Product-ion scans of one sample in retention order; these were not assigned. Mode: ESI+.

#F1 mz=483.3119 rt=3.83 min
<MZ>73.0345 80.0612 87.0508 89.0665 102.0750 124.0904 133.0957 134.0992 144.0874 155.1112 166.1014 177.1252 193.0801 221.1548</MZ>
<I>7 7 7 86 14 12 100 7 16 5 7 45 6 9</I>

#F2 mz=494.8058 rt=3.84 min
<MZ>73.0341 80.0608 87.0505 89.0663 102.0753 124.0902 133.0959 134.0992 144.0878 177.1252 474.3888 491.7974 492.2983 494.8060</MZ>
<I>11 9 8 58 16 15 75 7 8 29 7 26 13 100</I>

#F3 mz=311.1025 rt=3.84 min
<MZ>92.0562 108.0523 127.0592 154.0726 155.0802 156.0229 156.0884 157.0918 173.0710 218.0390 230.0960 245.1210 311.1034</MZ>
<I>23 41 4 12 8 42 100 6 9 7 5 11 17</I>

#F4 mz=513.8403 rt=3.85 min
<MZ>89.0666 102.0756 124.0901 133.0960 134.0996 144.0880 166.1028 177.1254 188.1174 221.1546 240.1297 277.1155 491.2960 491.7979</MZ>
<I>71 8 8 100 8 32 17 54 8 17 7 8 12 6</I>

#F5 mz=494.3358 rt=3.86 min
<MZ>73.0343 80.0610 87.0508 89.0665 102.0756 111.0822 124.0903 133.0961 134.0995 146.1053 155.1116 177.1255 474.3909 475.3947</MZ>
<I>19 19 13 88 32 5 27 100 8 8 9 30 31 8</I>

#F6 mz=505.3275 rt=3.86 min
<MZ>73.0345 80.0610 87.0509 89.0665 102.0757 124.0903 131.0798 133.0962 134.0999 144.0878 155.1115 166.1022 177.1257 221.1550</MZ>
<I>6 7 8 79 13 12 5 100 7 20 6 9 50 11</I>

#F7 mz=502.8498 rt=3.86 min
<MZ>73.0340 80.0609 87.0508 89.0666 102.0755 124.0907 131.0797 133.0961 134.0997 144.0880 155.1112 166.1027 177.1256 221.1548</MZ>
<I>6 6 9 80 13 12 5 100 6 18 6 7 48 12</I>

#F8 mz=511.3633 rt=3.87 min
<MZ>87.0508 89.0666 102.0754 124.0906 133.0960 144.0882 155.1110 166.1030 177.1257 188.1177 221.1549 251.0984 277.1162 491.2956</MZ>
<I>6 68 9 9 100 30 6 15 53 7 15 7 8 10</I>

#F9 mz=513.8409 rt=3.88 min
<MZ>73.0344 80.0610 87.0509 89.0667 102.0757 124.0905 133.0963 134.0998 144.0887 155.1118 166.1033 177.1260 221.1552 491.2995</MZ>
<I>9 9 9 78 17 17 100 6 16 7 9 41 10 6</I>

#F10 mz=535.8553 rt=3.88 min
<MZ>87.0508 89.0667 102.0755 124.0904 133.0962 134.0996 144.0883 155.1114 166.1030 177.1257 178.1294 188.1177 221.1551 513.3111</MZ>
<I>5 62 9 8 100 8 32 7 19 54 5 8 16 7</I>

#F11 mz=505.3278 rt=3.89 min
<MZ>73.0341 80.0610 87.0504 89.0666 102.0762 124.0902 133.0964 144.0885 166.1021 177.1258 221.1558 253.1253 281.1198 299.1026</MZ>
<I>7 7 12 80 15 13 100 12 7 41 9 6 14 9</I>

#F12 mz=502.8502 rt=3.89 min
<MZ>73.0347 87.0498 89.0667 102.0760 103.0466 115.0845 124.0904 133.0964 144.0878 166.1026 177.1258 221.1535 281.1203 501.3024</MZ>
<I>9 10 86 17 12 10 13 100 11 8 45 9 7 11</I>

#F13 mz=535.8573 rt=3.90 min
<MZ>87.0509 89.0669 102.0760 124.0909 131.0808 133.0966 134.1001 144.0887 155.1120 166.1036 177.1263 188.1181 221.1557 513.3115</MZ>
<I>6 72 9 10 5 100 8 31 7 18 54 9 16 8</I>

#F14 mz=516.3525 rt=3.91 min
<MZ>73.0346 80.0608 87.0515 89.0669 90.0706 102.0760 111.0819 124.0909 133.0966 134.0996 146.1056 155.1121 177.1261 221.1555</MZ>
<I>18 15 11 89 5 35 6 30 100 8 9 10 29 4</I>

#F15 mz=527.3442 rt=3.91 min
<MZ>73.0347 80.0614 87.0510 89.0670 102.0760 124.0908 133.0966 134.1000 144.0886 146.1055 155.1117 166.1032 177.1264 221.1558</MZ>
<I>5 7 9 76 14 14 100 7 20 5 6 9 48 12</I>

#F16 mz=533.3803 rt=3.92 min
<MZ>87.0509 89.0669 102.0761 124.0909 133.0967 134.1003 144.0889 146.1058 155.1120 166.1041 177.1264 188.1186 221.1561 513.3129</MZ>
<I>7 68 12 11 100 6 28 5 8 15 52 6 15 7</I>

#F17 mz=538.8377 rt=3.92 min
<MZ>73.0346 80.0613 87.0513 89.0668 102.0760 124.0910 133.0966 144.0890 146.1060 177.1264 535.3268 535.8290 536.3296 538.8386</MZ>
<I>7 6 6 44 13 13 63 9 6 26 9 22 11 100</I>

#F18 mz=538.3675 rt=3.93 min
<MZ>73.0346 80.0614 87.0511 89.0670 102.0761 111.0820 124.0911 133.0969 134.1006 146.1060 155.1122 177.1266 535.3288 535.8313</MZ>
<I>14 15 11 79 31 5 28 100 8 11 11 33 8 6</I>

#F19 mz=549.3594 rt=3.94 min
<MZ>80.0615 87.0514 89.0671 102.0762 124.0911 131.0808 133.0969 134.1005 144.0889 146.1061 155.1122 166.1035 177.1266 221.1562</MZ>
<I>6 8 68 13 12 6 100 8 21 6 8 10 48 12</I>

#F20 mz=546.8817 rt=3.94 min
<MZ>80.0613 87.0513 89.0670 102.0760 124.0909 133.0968 134.1002 144.0890 146.1061 155.1123 166.1035 177.1268 221.1562 545.3273</MZ>
<I>5 7 65 12 12 100 6 19 6 8 9 48 12 6</I>

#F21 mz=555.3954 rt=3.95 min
<MZ>87.0512 89.0670 102.0762 124.0909 131.0809 133.0968 134.1000 144.0888 155.1121 166.1039 177.1265 188.1187 221.1558 535.3281</MZ>
<I>6 65 10 9 6 100 6 33 7 19 55 9 17 7</I>

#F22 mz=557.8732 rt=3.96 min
<MZ>73.0349 80.0615 87.0515 89.0672 102.0763 124.0913 133.0970 134.1001 144.0893 146.1061 155.1124 166.1040 177.1269 221.1565</MZ>
<I>7 8 10 68 17 15 100 6 19 7 9 10 42 11</I>

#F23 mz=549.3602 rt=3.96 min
<MZ>87.0521 89.0672 102.0763 124.0912 133.0972 134.1006 144.0888 155.1121 166.1031 177.1268 221.1557 388.3156 393.9030 394.2369</MZ>
<I>7 74 12 12 100 8 21 6 10 44 11 6 12 7</I>

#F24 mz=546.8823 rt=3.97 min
<MZ>87.0513 89.0671 102.0765 103.0467 124.0908 133.0968 144.0889 177.1269 180.1168 221.1573 388.3135 393.9045 394.2397 545.3292</MZ>
<I>10 78 19 10 18 100 15 41 11 11 10 24 12 11</I>

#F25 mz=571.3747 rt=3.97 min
<MZ>87.0514 89.0672 102.0763 124.0913 131.0811 133.0970 134.1006 144.0891 146.1062 155.1126 166.1039 177.1268 188.1183 221.1564</MZ>
<I>8 65 12 13 5 100 7 23 5 8 13 50 5 13</I>

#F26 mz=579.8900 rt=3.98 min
<MZ>87.0518 89.0675 102.0767 124.0917 131.0817 133.0974 134.1009 144.0897 155.1128 166.1045 177.1273 178.1310 188.1199 221.1572</MZ>
<I>8 67 10 10 5 100 8 31 7 20 51 5 10 16</I>

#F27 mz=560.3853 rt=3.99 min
<MZ>73.0350 80.0618 87.0517 89.0676 90.0708 102.0768 111.0827 124.0918 131.0817 133.0976 134.1013 146.1072 155.1133 177.1276</MZ>
<I>12 13 11 75 4 33 4 25 5 100 5 11 12 32</I>

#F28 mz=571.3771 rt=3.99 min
<MZ>80.0618 87.0516 89.0676 102.0768 124.0918 131.0817 133.0975 134.1010 144.0897 146.1069 155.1131 166.1049 177.1276 221.1574</MZ>
<I>6 8 71 13 13 6 100 8 21 6 9 10 47 12</I>

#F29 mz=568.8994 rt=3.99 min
<MZ>80.0620 87.0518 89.0675 102.0767 124.0917 133.0976 134.1013 144.0896 146.1064 155.1134 166.1043 177.1278 221.1574 567.3444</MZ>
<I>6 8 75 15 15 100 6 18 6 8 9 45 11 7</I>

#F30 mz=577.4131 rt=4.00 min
<MZ>73.0349 80.0618 87.0517 89.0673 102.0767 124.0916 133.0976 134.1006 144.0899 146.1073 155.1131 166.1048 177.1276 221.1575</MZ>
<I>6 6 8 72 14 15 100 5 26 6 9 14 49 13</I>

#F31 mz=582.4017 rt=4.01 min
<MZ>73.0354 80.0620 87.0520 89.0679 102.0770 124.0919 131.0819 133.0981 134.1013 146.1073 155.1137 177.1280 221.1581 579.3630</MZ>
<I>10 13 11 67 27 27 5 100 6 11 13 32 6 7</I>

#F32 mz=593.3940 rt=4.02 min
<MZ>87.0518 89.0679 102.0769 124.0922 133.0980 134.1016 144.0901 155.1136 166.1052 177.1282 221.1579 343.1947 344.1991 591.3667</MZ>
<I>8 62 12 11 100 7 22 9 13 48 13 47 11 8</I>

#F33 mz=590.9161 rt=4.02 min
<MZ>87.0522 89.0678 102.0770 124.0922 133.0980 134.1013 144.0900 155.1135 166.1049 177.1280 221.1584 343.1947 344.2007 589.3611</MZ>
<I>8 64 12 12 100 7 20 9 11 48 13 69 27 7</I>

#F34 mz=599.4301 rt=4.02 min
<MZ>87.0521 89.0678 102.0771 124.0923 131.0822 133.0980 134.1016 144.0902 155.1136 166.1053 175.1122 177.1281 188.1202 221.1583</MZ>
<I>7 63 10 10 6 100 6 31 9 19 5 54 9 17</I>

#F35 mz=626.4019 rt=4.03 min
<MZ>89.0679 133.0980 134.1014 144.0902 166.1054 177.1282 188.1204 210.1353 221.1581 623.3925 623.8941 624.3953 624.8972 626.4020</MZ>
<I>7 11 1 7 5 7 3 1 2 21 13 6 2 100</I>

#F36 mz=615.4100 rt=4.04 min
<MZ>87.0522 89.0680 102.0773 124.0922 131.0823 133.0982 134.1017 144.0904 146.1076 155.1140 166.1056 177.1285 188.1207 221.1584</MZ>
<I>7 60 11 12 6 100 7 24 6 10 14 50 6 14</I>

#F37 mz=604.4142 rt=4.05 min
<MZ>73.0353 80.0623 87.0523 89.0681 102.0773 124.0925 133.0983 134.1018 146.1077 155.1140 177.1286 221.1586 601.3793 601.8809</MZ>
<I>9 12 11 68 27 27 100 7 11 15 37 5 9 5</I>

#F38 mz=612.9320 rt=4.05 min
<MZ>87.0522 89.0681 102.0773 124.0925 133.0983 134.1018 144.0904 146.1078 155.1138 166.1058 177.1285 188.1208 221.1586 611.3786</MZ>
<I>8 62 11 12 100 6 22 6 11 11 50 6 14 10</I>

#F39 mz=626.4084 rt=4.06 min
<MZ>89.0681 102.0773 124.0925 133.0984 144.0906 155.1141 166.1058 177.1287 188.1208 221.1588 623.3939 623.8953 624.3968 626.4033</MZ>
<I>15 3 3 24 7 3 5 12 2 3 22 13 6 100</I>

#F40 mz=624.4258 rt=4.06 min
<MZ>80.0623 87.0523 89.0682 102.0774 124.0925 133.0984 134.1020 144.0906 146.1076 155.1141 166.1059 177.1288 221.1584 622.0818</MZ>
<I>7 9 57 18 20 100 6 13 9 13 9 45 10 53</I>

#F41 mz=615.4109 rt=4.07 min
<MZ>80.0621 87.0518 89.0680 102.0774 124.0926 131.0824 133.0983 134.1016 144.0907 155.1143 166.1058 177.1288 188.1201 221.1586</MZ>
<I>5 8 67 11 12 6 100 8 23 10 14 48 6 13</I>

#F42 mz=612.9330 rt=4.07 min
<MZ>87.0524 89.0681 102.0776 124.0926 131.0824 133.0984 144.0908 146.1071 155.1138 166.1057 177.1287 221.1584 437.9371 611.3984</MZ>
<I>9 58 14 13 6 100 18 6 9 10 43 13 8 8</I>

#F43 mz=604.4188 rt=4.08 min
<MZ>73.0357 80.0622 87.0529 89.0682 102.0777 124.0925 133.0984 134.1037 146.1083 155.1141 177.1286 437.9384 438.2729 601.3777</MZ>
<I>9 11 14 63 24 25 100 8 10 13 34 17 12 11</I>

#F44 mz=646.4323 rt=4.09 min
<MZ>80.0614 87.0515 89.0670 102.0762 124.0911 131.0805 133.0968 134.1002 144.0889 146.1059 155.1118 166.1037 177.1264 221.1560</MZ>
<I>6 9 57 16 17 6 100 6 16 9 12 11 48 11</I>

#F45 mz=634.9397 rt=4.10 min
<MZ>87.0511 89.0673 102.0755 124.0910 131.0805 133.0969 134.1005 144.0894 155.1122 166.1033 177.1267 221.1554 452.9432 633.3839</MZ>
<I>10 56 14 11 6 100 6 24 10 11 49 15 6 6</I>

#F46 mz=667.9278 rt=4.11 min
<MZ>87.0489 89.0647 102.0735 124.0877 131.0775 133.0933 134.0967 144.0852 155.1082 166.0994 177.1219 188.1138 210.1281 221.1502</MZ>
<I>8 59 9 10 6 100 7 31 9 23 52 12 7 17</I>

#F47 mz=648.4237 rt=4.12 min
<MZ>73.0331 80.0592 87.0487 89.0647 102.0734 124.0878 133.0933 134.0969 146.1024 155.1081 177.1220 221.1505 645.3858 645.8858</MZ>
<I>7 10 11 59 24 25 100 7 12 15 38 7 10 6</I>

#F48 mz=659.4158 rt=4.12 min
<MZ>87.0490 89.0647 102.0734 124.0880 131.0777 133.0933 134.0969 144.0852 146.1025 155.1085 166.0994 177.1219 188.1138 221.1506</MZ>
<I>9 61 11 13 6 100 7 24 6 10 15 51 7 15</I>

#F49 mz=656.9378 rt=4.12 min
<MZ>87.0487 89.0647 102.0734 124.0877 131.0773 133.0934 144.0852 146.1021 155.1077 166.0997 177.1222 188.1134 221.1502 655.3868</MZ>
<I>9 62 9 10 6 100 23 6 9 16 50 6 15 9</I>

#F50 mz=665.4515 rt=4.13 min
<MZ>80.0595 87.0489 89.0648 102.0736 124.0878 131.0771 133.0933 144.0853 146.1022 155.1082 166.1000 177.1220 188.1139 221.1504</MZ>
<I>7 9 62 14 15 7 100 25 7 10 17 51 10 16</I>

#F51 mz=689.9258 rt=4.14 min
<MZ>87.0469 89.0627 102.0709 124.0846 131.0746 133.0902 134.0936 144.0817 155.1044 166.0957 177.1178 188.1093 210.1230 221.1451</MZ>
<I>7 58 8 9 6 100 7 32 9 24 53 14 7 18</I>

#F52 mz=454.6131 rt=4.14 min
<MZ>73.0310 80.0574 87.0469 89.0627 102.0712 124.0849 133.0902 144.0811 146.0990 168.1102 177.1179 221.1452 393.2192 437.2471</MZ>
<I>27 19 15 97 31 24 100 12 12 7 40 9 11 13</I>

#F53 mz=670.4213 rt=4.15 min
<MZ>73.0312 80.0575 87.0468 89.0627 102.0711 124.0849 131.0745 133.0903 134.0939 146.0987 155.1043 177.1176 221.1459 667.3827</MZ>
<I>6 10 10 61 22 26 7 100 7 13 14 39 8 9</I>

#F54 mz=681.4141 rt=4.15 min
<MZ>87.0471 89.0627 102.0708 124.0848 131.0745 133.0902 134.0934 144.0819 146.0990 155.1044 166.0956 177.1178 188.1089 221.1452</MZ>
<I>9 59 9 11 6 100 7 21 7 10 15 49 7 12</I>

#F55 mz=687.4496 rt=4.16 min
<MZ>87.0472 89.0628 102.0707 124.0849 131.0742 133.0901 134.0934 144.0818 146.0990 155.1046 166.0957 177.1178 188.1094 221.1454</MZ>
<I>8 54 10 13 6 100 6 26 8 9 20 49 10 16</I>

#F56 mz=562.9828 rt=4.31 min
<MZ>73.0275 80.0531 87.0423 89.0578 102.0657 124.0783 133.0832 137.0608 144.0741 146.0912 155.0963 166.0867 177.1084 221.1335</MZ>
<I>12 11 11 65 25 26 100 7 17 11 10 11 47 11</I>

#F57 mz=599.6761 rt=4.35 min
<MZ>73.0268 80.0525 87.0418 89.0573 102.0650 124.0774 133.0822 134.0857 144.0732 146.0901 155.0950 166.0856 177.1072 221.1320</MZ>
<I>10 9 10 60 24 27 100 7 18 15 11 11 49 13</I>

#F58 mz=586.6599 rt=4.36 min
<MZ>73.0266 80.0525 87.0418 89.0573 102.0649 124.0774 133.0823 144.0731 146.0899 155.0951 166.0857 177.1072 221.1316 584.6342</MZ>
<I>11 13 11 68 31 30 100 18 17 9 9 47 12 8</I>

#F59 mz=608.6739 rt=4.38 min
<MZ>73.0259 80.0517 87.0407 89.0563 102.0637 124.0761 133.0807 134.0841 144.0713 146.0884 155.0932 177.1051 180.0946 221.1290</MZ>
<I>15 13 13 67 31 33 100 6 5 14 13 39 6 7</I>

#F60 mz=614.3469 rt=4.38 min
<MZ>73.0259 80.0516 87.0407 89.0563 102.0637 124.0760 133.0807 134.0840 144.0717 146.0883 155.0932 166.0837 177.1052 221.1294</MZ>
<I>10 10 10 61 24 28 100 6 19 17 11 11 49 12</I>

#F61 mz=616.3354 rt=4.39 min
<MZ>73.0258 80.0516 87.0406 89.0563 102.0637 124.0760 133.0806 144.0713 146.0884 155.0934 177.1051 221.1293 613.9771 614.3101</MZ>
<I>10 12 11 64 25 29 100 15 15 11 45 11 12 13</I>

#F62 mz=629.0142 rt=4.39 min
<MZ>73.0259 80.0517 87.0407 89.0562 102.0638 124.0760 133.0807 134.0840 144.0714 146.0884 155.0933 166.0836 177.1051 221.1293</MZ>
<I>8 9 10 57 24 27 100 7 17 15 11 11 49 13</I>

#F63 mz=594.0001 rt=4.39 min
<MZ>73.0256 80.0513 87.0403 89.0560 102.0639 111.0685 124.0759 133.0808 134.0836 146.0883 155.0941 177.1055 221.1299 470.2417</MZ>
<I>16 14 10 67 35 6 36 100 7 15 11 33 5 8</I>

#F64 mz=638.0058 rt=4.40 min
<MZ>73.0240 80.0495 87.0385 89.0541 102.0612 124.0730 133.0774 134.0807 144.0680 146.0848 155.0896 166.0795 177.1008 221.1235</MZ>
<I>11 11 11 61 27 31 100 7 10 15 13 6 41 9</I>

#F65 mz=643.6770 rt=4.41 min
<MZ>73.0242 80.0499 87.0386 89.0541 102.0614 124.0730 133.0774 134.0810 144.0679 146.0850 155.0895 166.0795 177.1009 221.1239</MZ>
<I>9 8 9 57 22 28 100 7 18 15 13 12 50 13</I>

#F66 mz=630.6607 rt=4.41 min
<MZ>73.0243 80.0496 87.0385 89.0540 102.0612 124.0729 133.0774 144.0680 146.0846 155.0896 166.0795 177.1007 221.1240 628.6359</MZ>
<I>10 12 12 67 25 27 100 17 18 10 10 46 11 8</I>

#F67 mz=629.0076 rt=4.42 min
<MZ>73.0244 80.0498 87.0386 89.0541 102.0613 124.0731 131.0619 133.0775 144.0677 146.0847 155.0892 166.0786 177.1008 221.1246</MZ>
<I>11 11 11 62 24 30 6 100 16 17 12 9 42 10</I>

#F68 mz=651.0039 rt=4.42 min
<MZ>73.0241 80.0499 87.0385 89.0541 102.0612 124.0730 133.0775 134.0809 144.0679 146.0847 155.0897 166.0797 177.1008 221.1239</MZ>
<I>11 11 12 58 28 30 100 6 9 15 14 6 46 10</I>

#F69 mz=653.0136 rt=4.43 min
<MZ>73.0237 80.0494 87.0382 89.0537 102.0608 124.0723 131.0606 133.0769 134.0802 144.0671 146.0841 155.0886 177.1001 221.1230</MZ>
<I>14 14 14 69 33 33 6 100 7 6 16 14 39 8</I>

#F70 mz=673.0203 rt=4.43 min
<MZ>73.0238 80.0493 87.0382 89.0537 102.0608 124.0725 133.0769 144.0676 146.0842 155.0889 166.0791 177.1001 188.0906 221.1229</MZ>
<I>7 8 10 54 21 26 100 18 15 12 13 51 7 14</I>

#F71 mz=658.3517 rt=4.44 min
<MZ>73.0237 80.0496 87.0383 89.0537 102.0605 124.0725 131.0608 133.0768 144.0675 146.0842 155.0889 166.0786 177.1000 221.1227</MZ>
<I>9 10 11 63 26 31 7 100 17 16 13 10 50 14</I>

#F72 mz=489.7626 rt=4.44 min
<MZ>58.0393 73.0239 80.0493 87.0379 89.0536 90.0575 102.0607 111.0658 124.0722 133.0769 134.0801 146.0837 155.0888 177.0997</MZ>
<I>7 47 20 19 100 5 38 5 34 97 8 9 7 30</I>

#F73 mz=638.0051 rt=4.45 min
<MZ>73.0236 80.0491 87.0383 89.0538 102.0604 111.0655 124.0727 131.0604 133.0771 134.0802 146.0842 155.0884 177.0998 221.1237</MZ>
<I>15 10 13 60 28 5 30 6 100 6 15 12 31 6</I>

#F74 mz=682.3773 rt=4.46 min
<MZ>73.0255 80.0513 87.0400 89.0556 102.0631 124.0751 131.0635 133.0798 134.0830 144.0706 146.0875 155.0923 177.1040 221.1276</MZ>
<I>12 12 14 62 28 33 6 100 7 8 16 13 42 9</I>

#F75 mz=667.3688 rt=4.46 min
<MZ>73.0255 80.0510 87.0399 89.0557 102.0632 117.0856 124.0751 131.0635 133.0799 134.0829 146.0871 155.0923 177.1041 221.1280</MZ>
<I>12 14 13 64 33 5 35 6 100 7 16 14 39 7</I>

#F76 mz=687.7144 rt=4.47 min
<MZ>73.0253 80.0514 87.0401 89.0555 102.0632 124.0752 133.0797 144.0704 146.0872 155.0924 166.0823 177.1040 188.0942 221.1279</MZ>
<I>8 9 11 57 22 27 100 16 18 11 11 47 6 14</I>

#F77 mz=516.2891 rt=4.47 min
<MZ>73.0254 80.0512 87.0400 89.0557 102.0632 124.0752 133.0798 134.0829 144.0709 146.0869 155.0930 177.1038 221.1283 437.2121</MZ>
<I>30 22 16 91 43 33 100 7 10 13 7 41 8 7</I>

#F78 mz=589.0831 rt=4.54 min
<MZ>73.0258 80.0517 87.0409 89.0565 102.0641 111.0690 124.0763 131.0648 133.0811 134.0845 146.0887 155.0940 177.1055 221.1297</MZ>
<I>24 20 17 78 43 6 37 6 100 7 15 11 36 6</I>

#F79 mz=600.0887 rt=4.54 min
<MZ>73.0261 80.0518 87.0410 89.0565 102.0640 111.0689 124.0763 131.0649 133.0810 134.0844 146.0887 155.0938 177.1056 221.1300</MZ>
<I>20 19 15 73 39 5 41 6 100 6 17 12 37 7</I>

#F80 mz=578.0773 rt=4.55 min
<MZ>73.0260 80.0517 87.0405 89.0566 102.0638 111.0691 124.0762 131.0656 133.0810 134.0835 146.0888 155.0928 177.1049 221.1286</MZ>
<I>22 20 16 69 42 5 37 5 100 6 14 11 28 5</I>

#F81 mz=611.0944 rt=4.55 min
<MZ>73.0260 80.0517 87.0410 89.0565 102.0641 124.0762 131.0651 133.0810 134.0844 146.0887 155.0936 177.1057 180.0950 221.1294</MZ>
<I>20 20 17 73 40 37 5 100 6 17 11 33 5 6</I>

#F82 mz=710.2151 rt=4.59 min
<MZ>73.0328 80.0592 87.0488 89.0647 102.0733 117.0971 124.0876 131.0769 133.0932 134.0972 146.1021 155.1082 177.1217 221.1501</MZ>
<I>14 15 15 63 36 6 38 6 100 7 19 14 38 8</I>

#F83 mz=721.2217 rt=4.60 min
<MZ>73.0327 80.0590 87.0489 89.0647 102.0734 117.0972 124.0877 131.0767 133.0933 146.1019 155.1081 168.1163 177.1217 221.1501</MZ>
<I>12 14 14 59 36 7 39 6 100 21 15 6 43 9</I>

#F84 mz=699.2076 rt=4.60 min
<MZ>73.0330 80.0594 87.0490 89.0647 102.0734 111.0783 117.0966 124.0877 133.0932 134.0972 146.1022 155.1080 177.1215 221.1495</MZ>
<I>15 18 15 62 41 5 6 38 100 7 22 15 36 7</I>

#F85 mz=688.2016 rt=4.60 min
<MZ>73.0330 80.0594 87.0483 89.0644 102.0733 111.0788 117.0973 124.0874 133.0933 134.0973 146.1021 155.1080 177.1220 221.1492</MZ>
<I>15 20 12 70 40 6 7 40 100 6 15 10 43 7</I>

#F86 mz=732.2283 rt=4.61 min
<MZ>73.0328 80.0592 87.0490 89.0646 102.0733 117.0972 124.0878 131.0771 133.0933 134.0968 146.1022 155.1081 177.1218 221.1501</MZ>
<I>11 14 13 59 36 7 40 7 100 7 23 14 41 8</I>

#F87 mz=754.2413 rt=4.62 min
<MZ>73.0327 80.0590 87.0487 89.0644 102.0730 117.0967 124.0873 131.0768 133.0929 146.1017 155.1076 168.1160 177.1212 221.1497</MZ>
<I>12 14 14 58 33 6 40 7 100 21 15 7 43 9</I>

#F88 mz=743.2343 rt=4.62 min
<MZ>73.0322 80.0589 87.0488 89.0643 102.0732 117.0970 124.0875 131.0769 133.0928 146.1017 155.1076 168.1161 177.1215 221.1502</MZ>
<I>13 14 14 60 37 7 43 7 100 22 15 6 40 9</I>

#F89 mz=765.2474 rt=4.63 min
<MZ>73.0326 80.0590 87.0488 89.0644 102.0731 124.0875 131.0769 133.0929 134.0962 146.1018 155.1076 168.1160 177.1215 221.1495</MZ>
<I>10 11 13 57 34 38 7 100 6 24 16 8 43 9</I>

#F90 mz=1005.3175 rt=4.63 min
<MZ>87.0485 89.0644 102.0731 117.0972 124.0874 131.0771 133.0929 146.1015 155.1077 168.1158 175.1048 177.1214 199.1362 221.1502</MZ>
<I>13 47 18 7 24 9 100 18 15 9 9 49 7 16</I>

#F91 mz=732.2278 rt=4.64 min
<MZ>73.0327 80.0596 87.0482 89.0644 102.0732 117.0974 124.0876 131.0760 133.0929 146.1019 155.1074 168.1156 175.1040 177.1214</MZ>
<I>15 13 16 50 41 8 37 6 100 18 14 9 6 36</I>

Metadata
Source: Homo sapiens
Instrument: impact
Extract: methanol-water (1:1)
Method: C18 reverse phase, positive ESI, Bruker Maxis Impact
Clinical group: type 1 diabetes
Material: feces
Data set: SEED Grants - - Fecal
Keywords: GNPS, SEED Grants, Metabolomics, Fecal
